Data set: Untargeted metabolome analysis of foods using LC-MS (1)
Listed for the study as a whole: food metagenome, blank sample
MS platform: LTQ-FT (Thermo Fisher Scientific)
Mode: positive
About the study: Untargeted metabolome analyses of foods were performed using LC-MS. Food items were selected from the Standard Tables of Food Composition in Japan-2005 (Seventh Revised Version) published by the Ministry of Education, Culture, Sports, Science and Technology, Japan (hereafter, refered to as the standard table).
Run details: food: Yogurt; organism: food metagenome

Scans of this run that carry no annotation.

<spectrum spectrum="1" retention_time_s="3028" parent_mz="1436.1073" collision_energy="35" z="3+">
<peakList>
<pt moz="1941.073" y="100"/>
<pt moz="1930.143" y="30"/>
<pt moz="1977.234" y="20"/>
<pt moz="1978.852" y="18"/>
<pt moz="1983.886" y="18"/>
<pt moz="1997.930" y="17"/>
<pt moz="1972.484" y="16"/>
<pt moz="1958.180" y="13"/>
<pt moz="1993.877" y="13"/>
<pt moz="1901.686" y="12"/>
<pt moz="1965.343" y="12"/>
<pt moz="1984.635" y="11"/>
<pt moz="1953.700" y="11"/>
<pt moz="1961.847" y="10"/>
<pt moz="1904.674" y="10"/>
<pt moz="1960.064" y="9"/>
<pt moz="1975.021" y="9"/>
<pt moz="1503.997" y="9"/>
</peakList>
</spectrum>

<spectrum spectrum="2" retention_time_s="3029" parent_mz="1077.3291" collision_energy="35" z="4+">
<peakList>
<pt moz="1963.621" y="100"/>
<pt moz="1974.747" y="90"/>
<pt moz="1051.577" y="87"/>
<pt moz="1973.698" y="60"/>
<pt moz="1867.090" y="31"/>
<pt moz="1954.296" y="30"/>
<pt moz="1957.454" y="26"/>
<pt moz="1985.824" y="20"/>
<pt moz="1939.456" y="20"/>
<pt moz="1965.375" y="19"/>
<pt moz="1988.626" y="18"/>
<pt moz="1003.423" y="17"/>
<pt moz="1995.980" y="16"/>
<pt moz="1960.904" y="15"/>
<pt moz="1052.344" y="12"/>
<pt moz="1504.703" y="11"/>
<pt moz="1949.226" y="11"/>
<pt moz="1004.035" y="10"/>
</peakList>
</spectrum>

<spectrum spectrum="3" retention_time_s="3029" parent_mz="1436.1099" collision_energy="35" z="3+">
<peakList>
<pt moz="1993.133" y="100"/>
<pt moz="1987.726" y="40"/>
<pt moz="1959.315" y="38"/>
<pt moz="1982.497" y="17"/>
<pt moz="1905.404" y="16"/>
<pt moz="1997.330" y="14"/>
<pt moz="1850.584" y="12"/>
<pt moz="1955.501" y="11"/>
<pt moz="1988.866" y="11"/>
<pt moz="1968.786" y="10"/>
<pt moz="1300.756" y="10"/>
<pt moz="1999.823" y="9"/>
<pt moz="1494.992" y="9"/>
<pt moz="1964.957" y="8"/>
<pt moz="1504.066" y="8"/>
<pt moz="1911.790" y="7"/>
<pt moz="1917.306" y="6"/>
<pt moz="1947.754" y="6"/>
</peakList>
</spectrum>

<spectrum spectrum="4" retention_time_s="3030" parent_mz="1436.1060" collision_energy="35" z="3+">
<peakList>
<pt moz="1995.746" y="100"/>
<pt moz="1998.231" y="47"/>
<pt moz="1966.081" y="46"/>
<pt moz="1989.147" y="25"/>
<pt moz="1950.904" y="23"/>
<pt moz="1995.075" y="16"/>
<pt moz="1926.816" y="15"/>
<pt moz="1898.961" y="15"/>
<pt moz="1860.288" y="14"/>
<pt moz="1994.158" y="14"/>
<pt moz="1871.927" y="9"/>
<pt moz="1962.220" y="9"/>
<pt moz="1885.101" y="9"/>
<pt moz="1993.080" y="8"/>
<pt moz="1990.460" y="8"/>
<pt moz="1963.011" y="7"/>
<pt moz="1942.832" y="6"/>
<pt moz="1780.355" y="5"/>
</peakList>
</spectrum>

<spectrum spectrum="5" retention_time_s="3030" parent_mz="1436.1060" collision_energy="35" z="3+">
<peakList>
<pt moz="1981.680" y="100"/>
<pt moz="1998.308" y="52"/>
<pt moz="1993.020" y="47"/>
<pt moz="1970.552" y="43"/>
<pt moz="1987.451" y="42"/>
<pt moz="1982.375" y="38"/>
<pt moz="1927.492" y="38"/>
<pt moz="1924.773" y="31"/>
<pt moz="1961.001" y="31"/>
<pt moz="1938.317" y="26"/>
<pt moz="1966.462" y="25"/>
<pt moz="1939.272" y="21"/>
<pt moz="1888.599" y="20"/>
<pt moz="1996.296" y="18"/>
<pt moz="1963.049" y="17"/>
<pt moz="1963.938" y="14"/>
<pt moz="1861.413" y="14"/>
<pt moz="1964.660" y="13"/>
</peakList>
</spectrum>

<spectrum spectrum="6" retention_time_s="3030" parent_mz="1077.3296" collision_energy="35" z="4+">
<peakList>
<pt moz="1984.279" y="100"/>
<pt moz="1921.384" y="39"/>
<pt moz="1051.528" y="25"/>
<pt moz="1986.629" y="22"/>
<pt moz="1846.890" y="22"/>
<pt moz="1003.439" y="18"/>
<pt moz="1980.146" y="16"/>
<pt moz="1957.493" y="14"/>
<pt moz="1973.713" y="11"/>
<pt moz="1976.005" y="10"/>
<pt moz="1979.315" y="9"/>
<pt moz="1999.142" y="9"/>
<pt moz="1982.357" y="9"/>
<pt moz="1755.057" y="9"/>
<pt moz="1865.843" y="8"/>
<pt moz="1908.557" y="8"/>
<pt moz="1964.120" y="7"/>
<pt moz="1990.297" y="7"/>
</peakList>
</spectrum>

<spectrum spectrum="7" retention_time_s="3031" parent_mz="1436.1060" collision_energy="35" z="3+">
<peakList>
<pt moz="1969.008" y="100"/>
<pt moz="1495.802" y="69"/>
<pt moz="1992.610" y="68"/>
<pt moz="1970.383" y="59"/>
<pt moz="1300.882" y="53"/>
<pt moz="1988.528" y="49"/>
<pt moz="1504.294" y="48"/>
<pt moz="1924.361" y="48"/>
<pt moz="1976.513" y="37"/>
<pt moz="1999.921" y="34"/>
<pt moz="1504.972" y="34"/>
<pt moz="1986.486" y="30"/>
<pt moz="1913.137" y="29"/>
<pt moz="1945.891" y="26"/>
<pt moz="1957.841" y="23"/>
<pt moz="1997.854" y="22"/>
<pt moz="1989.587" y="22"/>
<pt moz="1300.161" y="21"/>
</peakList>
</spectrum>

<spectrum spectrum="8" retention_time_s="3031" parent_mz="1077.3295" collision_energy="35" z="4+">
<peakList>
<pt moz="1988.174" y="100"/>
<pt moz="1992.273" y="63"/>
<pt moz="1950.033" y="53"/>
<pt moz="1876.854" y="37"/>
<pt moz="1999.148" y="30"/>
<pt moz="1947.387" y="29"/>
<pt moz="1955.968" y="28"/>
<pt moz="1907.965" y="26"/>
<pt moz="1922.025" y="23"/>
<pt moz="1969.678" y="21"/>
<pt moz="1972.822" y="18"/>
<pt moz="1965.240" y="15"/>
<pt moz="1989.646" y="15"/>
<pt moz="1978.762" y="14"/>
<pt moz="1997.646" y="14"/>
<pt moz="1959.405" y="13"/>
<pt moz="1962.941" y="12"/>
<pt moz="1871.878" y="12"/>
</peakList>
</spectrum>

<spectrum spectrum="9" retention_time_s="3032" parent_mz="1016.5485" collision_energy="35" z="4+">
<peakList>
<pt moz="1989.106" y="100"/>
<pt moz="1873.708" y="87"/>
<pt moz="1938.393" y="72"/>
<pt moz="1988.373" y="69"/>
<pt moz="1966.723" y="52"/>
<pt moz="1961.308" y="52"/>
<pt moz="1910.421" y="43"/>
<pt moz="1969.018" y="37"/>
<pt moz="1831.286" y="27"/>
<pt moz="1951.774" y="26"/>
<pt moz="1901.393" y="20"/>
<pt moz="1504.280" y="20"/>
<pt moz="1996.976" y="19"/>
<pt moz="1943.390" y="19"/>
<pt moz="1906.473" y="19"/>
<pt moz="1997.895" y="18"/>
<pt moz="1956.639" y="18"/>
<pt moz="1999.273" y="15"/>
</peakList>
</spectrum>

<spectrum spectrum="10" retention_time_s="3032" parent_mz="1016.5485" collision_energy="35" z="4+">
<peakList>
<pt moz="1998.555" y="100"/>
<pt moz="1975.464" y="51"/>
<pt moz="1992.581" y="36"/>
<pt moz="1974.543" y="33"/>
<pt moz="1985.897" y="27"/>
<pt moz="1981.132" y="19"/>
<pt moz="1965.809" y="17"/>
<pt moz="1996.537" y="17"/>
<pt moz="1951.536" y="13"/>
<pt moz="1802.694" y="13"/>
<pt moz="1943.212" y="13"/>
<pt moz="1994.031" y="8"/>
<pt moz="1995.575" y="8"/>
<pt moz="1957.190" y="7"/>
<pt moz="1988.114" y="7"/>
<pt moz="1981.849" y="6"/>
<pt moz="1966.937" y="6"/>
<pt moz="1933.184" y="6"/>
</peakList>
</spectrum>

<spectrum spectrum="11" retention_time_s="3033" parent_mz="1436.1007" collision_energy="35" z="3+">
<peakList>
<pt moz="1984.660" y="100"/>
<pt moz="1979.216" y="67"/>
<pt moz="1503.835" y="64"/>
<pt moz="1495.474" y="45"/>
<pt moz="1970.489" y="41"/>
<pt moz="1993.501" y="41"/>
<pt moz="1978.251" y="40"/>
<pt moz="1990.006" y="36"/>
<pt moz="1961.523" y="35"/>
<pt moz="1941.824" y="35"/>
<pt moz="1998.654" y="30"/>
<pt moz="1948.762" y="30"/>
<pt moz="1996.912" y="29"/>
<pt moz="1994.392" y="24"/>
<pt moz="1946.880" y="23"/>
<pt moz="1300.885" y="22"/>
<pt moz="1990.775" y="21"/>
<pt moz="1300.095" y="17"/>
</peakList>
</spectrum>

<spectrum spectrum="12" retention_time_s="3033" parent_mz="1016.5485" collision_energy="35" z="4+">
<peakList>
<pt moz="1993.384" y="100"/>
<pt moz="1965.860" y="99"/>
<pt moz="1986.818" y="95"/>
<pt moz="1983.525" y="32"/>
<pt moz="1978.755" y="25"/>
<pt moz="1944.965" y="22"/>
<pt moz="1973.172" y="21"/>
<pt moz="1999.126" y="17"/>
<pt moz="1957.161" y="16"/>
<pt moz="1792.275" y="13"/>
<pt moz="1950.642" y="13"/>
<pt moz="1941.389" y="12"/>
<pt moz="1990.195" y="11"/>
<pt moz="1918.147" y="11"/>
<pt moz="1903.469" y="10"/>
<pt moz="979.320" y="9"/>
<pt moz="1991.914" y="7"/>
<pt moz="1890.334" y="7"/>
</peakList>
</spectrum>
